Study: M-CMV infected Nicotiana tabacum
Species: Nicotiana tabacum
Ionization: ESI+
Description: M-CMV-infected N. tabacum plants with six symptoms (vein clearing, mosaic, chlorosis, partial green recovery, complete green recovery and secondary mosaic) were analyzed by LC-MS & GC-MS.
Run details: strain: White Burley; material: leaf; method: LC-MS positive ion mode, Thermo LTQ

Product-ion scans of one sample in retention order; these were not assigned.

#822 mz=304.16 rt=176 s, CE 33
m/z (Th)|I(rel) (%)
111.05|2
199.06|17
272.10|1
285.42|4
286.85|100

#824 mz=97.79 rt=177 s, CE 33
m/z (Th)|I(rel) (%)
54.93|4
68.97|3
97.98|100

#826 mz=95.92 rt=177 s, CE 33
m/z (Th)|I(rel) (%)
94.87|86
95.89|100

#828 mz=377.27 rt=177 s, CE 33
m/z (Th)|I(rel) (%)
243.10|100
244.16|12
334.26|2
359.28|15
360.29|3

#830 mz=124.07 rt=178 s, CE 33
m/z (Th)|I(rel) (%)
67.94|1
80.89|1
95.99|4
105.88|8
106.95|18
123.95|100

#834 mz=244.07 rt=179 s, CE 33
m/z (Th)|I(rel) (%)
197.94|100
198.99|7
226.95|11

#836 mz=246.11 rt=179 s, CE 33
m/z (Th)|I(rel) (%)
198.00|2
199.05|10
199.98|100
201.13|7
227.96|1
229.02|11
229.99|1

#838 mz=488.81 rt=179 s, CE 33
m/z (Th)|I(rel) (%)
197.95|20
199.05|3
200.01|16
227.01|1
243.99|100
245.10|15
246.12|82

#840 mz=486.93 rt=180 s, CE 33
m/z (Th)|I(rel) (%)
197.95|19
226.92|1
244.04|100
311.39|1

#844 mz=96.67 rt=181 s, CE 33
m/z (Th)|I(rel) (%)
69.03|1
96.91|100

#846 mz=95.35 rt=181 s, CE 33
m/z (Th)|I(rel) (%)
66.92|100

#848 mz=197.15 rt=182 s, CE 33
m/z (Th)|I(rel) (%)
150.08|4
151.15|7
163.88|2
178.00|67
179.04|100
180.04|5

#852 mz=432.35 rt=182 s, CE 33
m/z (Th)|I(rel) (%)
161.92|1
174.09|1
197.96|4
216.10|6
234.06|41
235.11|2
252.16|36
269.44|4
270.09|34
271.11|2
395.68|1
396.33|2
414.22|7
415.38|100
416.41|1

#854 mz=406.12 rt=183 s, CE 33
m/z (Th)|I(rel) (%)
133.12|2
150.91|4
167.10|5
173.22|3
175.14|1
191.07|3
209.18|100
227.18|38
244.05|1
244.96|1
371.11|1
374.25|48
375.32|4
388.37|1
389.17|5

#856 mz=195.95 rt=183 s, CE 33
m/z (Th)|I(rel) (%)
149.06|1
150.04|6
163.75|91
177.02|19
177.99|100
179.13|2
181.78|4

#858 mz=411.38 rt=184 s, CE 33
m/z (Th)|I(rel) (%)
175.06|7
184.94|6
201.14|40
202.34|9
203.02|93
231.26|19
249.26|60
250.21|14
291.16|9
321.21|9
322.14|9
324.20|9
327.17|49
328.21|12
339.87|7
348.96|6
351.28|21
353.70|20
355.12|100
356.27|21
366.29|25
367.50|14
375.24|12
378.15|10
392.31|20
393.29|81
394.37|29
396.32|9

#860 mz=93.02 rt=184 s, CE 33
m/z (Th)|I(rel) (%)
60.92|1
74.08|2
92.86|100

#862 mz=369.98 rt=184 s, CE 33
m/z (Th)|I(rel) (%)
159.14|4
176.97|17
317.32|1
327.46|5
335.10|100
352.02|6
352.86|42

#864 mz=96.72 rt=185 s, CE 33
m/z (Th)|I(rel) (%)
95.92|100
96.84|95

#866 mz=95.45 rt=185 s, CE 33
m/z (Th)|I(rel) (%)
94.93|95
95.93|100

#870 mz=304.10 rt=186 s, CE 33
m/z (Th)|I(rel) (%)
110.98|2
199.03|16
222.24|1
248.36|4
262.21|3
272.17|1
274.30|4
285.40|3
286.01|5
286.87|100

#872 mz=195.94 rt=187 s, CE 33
m/z (Th)|I(rel) (%)
149.18|2
163.13|13
163.84|100
177.13|5
178.05|4
179.09|2
181.72|5

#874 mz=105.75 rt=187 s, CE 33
m/z (Th)|I(rel) (%)
59.82|2
72.91|2
86.91|2
88.01|8
89.01|2
105.97|100

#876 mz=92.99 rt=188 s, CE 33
m/z (Th)|I(rel) (%)
60.97|2
74.97|1
92.92|100

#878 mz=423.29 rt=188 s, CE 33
m/z (Th)|I(rel) (%)
189.05|1
261.09|100
262.11|10

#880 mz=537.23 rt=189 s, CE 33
m/z (Th)|I(rel) (%)
281.22|5
282.11|2
299.09|1
301.30|3
327.44|3
343.20|36
357.27|13
375.13|49
502.97|4
504.10|3
505.12|4
518.62|11
519.28|100
520.15|3

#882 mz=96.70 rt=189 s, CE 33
m/z (Th)|I(rel) (%)
55.00|1
96.91|100

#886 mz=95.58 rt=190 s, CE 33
m/z (Th)|I(rel) (%)
94.94|100
95.78|74

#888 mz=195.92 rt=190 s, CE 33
m/z (Th)|I(rel) (%)
163.07|13
163.81|100
177.14|3
178.09|4
179.09|2
181.68|6

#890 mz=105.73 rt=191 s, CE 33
m/z (Th)|I(rel) (%)
59.94|2
72.81|3
76.98|1
86.91|4
87.91|9
89.01|4
105.81|100

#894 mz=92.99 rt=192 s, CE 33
m/z (Th)|I(rel) (%)
60.89|1
64.96|1
74.09|1
74.96|3
92.95|100

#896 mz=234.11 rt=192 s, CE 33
m/z (Th)|I(rel) (%)
217.02|100

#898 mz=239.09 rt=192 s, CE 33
m/z (Th)|I(rel) (%)
105.11|5
118.97|10
133.02|11
157.06|7
161.01|5
163.02|9
176.04|8
177.91|7
181.02|11
183.19|9
192.34|14
193.18|7
194.19|13
195.09|19
196.22|8
197.20|48
203.14|16
205.85|18
206.97|22
208.96|7
209.99|16
211.04|6
212.18|11
220.21|70
221.08|100
222.30|25
224.61|7
225.80|14

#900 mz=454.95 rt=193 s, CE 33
m/z (Th)|I(rel) (%)
239.02|100

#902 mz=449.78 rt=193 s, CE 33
m/z (Th)|I(rel) (%)
226.29|15
227.73|13
287.26|65
295.10|13
301.26|45
308.14|23
311.12|34
368.02|20
378.31|12
385.19|21
389.42|12
402.27|21
403.20|26
404.35|17
405.13|12
406.58|16
413.25|16
414.27|17
416.41|14
418.05|54
420.41|19
422.18|12
430.49|22
431.33|100
432.31|65
433.38|11
434.74|15
435.37|12

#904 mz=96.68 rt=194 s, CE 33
m/z (Th)|I(rel) (%)
68.94|1
96.98|100

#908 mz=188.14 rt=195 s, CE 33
m/z (Th)|I(rel) (%)
170.03|100
171.06|2

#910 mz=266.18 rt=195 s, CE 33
m/z (Th)|I(rel) (%)
231.03|100

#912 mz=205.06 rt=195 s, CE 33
m/z (Th)|I(rel) (%)
149.09|3
157.86|1
158.98|2
160.04|1
168.21|1
168.95|14
169.93|25
172.03|2
173.07|2
174.10|5
176.20|2
177.14|2
178.08|1
186.16|83
187.08|100
188.11|6

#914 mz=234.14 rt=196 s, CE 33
m/z (Th)|I(rel) (%)
217.10|100

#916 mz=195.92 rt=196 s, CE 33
m/z (Th)|I(rel) (%)
133.02|1
163.19|21
163.90|100
166.91|2
177.10|5
177.98|4
178.96|3
181.22|1
181.82|5

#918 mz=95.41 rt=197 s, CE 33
m/z (Th)|I(rel) (%)
66.94|100

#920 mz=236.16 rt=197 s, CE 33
m/z (Th)|I(rel) (%)
158.96|100
218.16|4
218.80|9

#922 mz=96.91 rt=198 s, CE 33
m/z (Th)|I(rel) (%)
68.95|1
96.91|100

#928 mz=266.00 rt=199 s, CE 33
m/z (Th)|I(rel) (%)
203.68|2
205.03|2
219.22|1
220.10|1
221.02|2
224.15|2
231.13|100
234.01|1
238.20|1
247.15|4
248.30|9
249.15|58
250.93|2

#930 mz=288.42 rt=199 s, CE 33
m/z (Th)|I(rel) (%)
110.05|2
134.00|13
135.03|2
146.10|2
158.15|2
159.16|3
160.12|2
171.24|2
172.13|5
174.10|42
175.05|5
185.11|3
186.21|4
199.15|4
200.26|5
212.11|2
213.18|2
214.16|5
227.25|3
228.28|6
241.16|2
242.20|2
243.19|2
244.18|100
245.29|19
255.20|8
270.26|7
271.23|4

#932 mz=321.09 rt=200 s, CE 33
m/z (Th)|I(rel) (%)
164.04|2
181.99|100
302.05|5
303.07|23

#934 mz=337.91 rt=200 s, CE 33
m/z (Th)|I(rel) (%)
144.11|10
193.18|9
205.18|20
206.17|20
223.54|10
236.04|10
237.23|6
238.58|7
239.23|5
265.28|5
270.64|5
277.36|8
279.11|9
290.24|12
293.05|5
295.30|9
301.38|58
305.21|35
306.26|6
309.21|6
309.98|6
311.44|12
314.96|9
319.10|57
320.18|50
321.00|100
322.47|16
328.10|5

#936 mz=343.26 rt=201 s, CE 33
m/z (Th)|I(rel) (%)
148.04|3
160.04|4
203.95|33
205.23|5
206.00|32
207.00|100
208.11|8
225.19|7
226.29|1
230.66|1
281.12|35
282.18|6
283.18|1
289.04|1
299.09|2
307.15|2
310.23|2
311.33|1
324.57|10
325.24|28
326.13|13
327.12|2

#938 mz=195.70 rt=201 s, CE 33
m/z (Th)|I(rel) (%)
109.84|2
133.18|1
153.16|1
163.12|19
163.93|100
177.07|5
178.02|6
178.93|2
181.66|6

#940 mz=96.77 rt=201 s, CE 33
m/z (Th)|I(rel) (%)
54.93|1
96.88|100
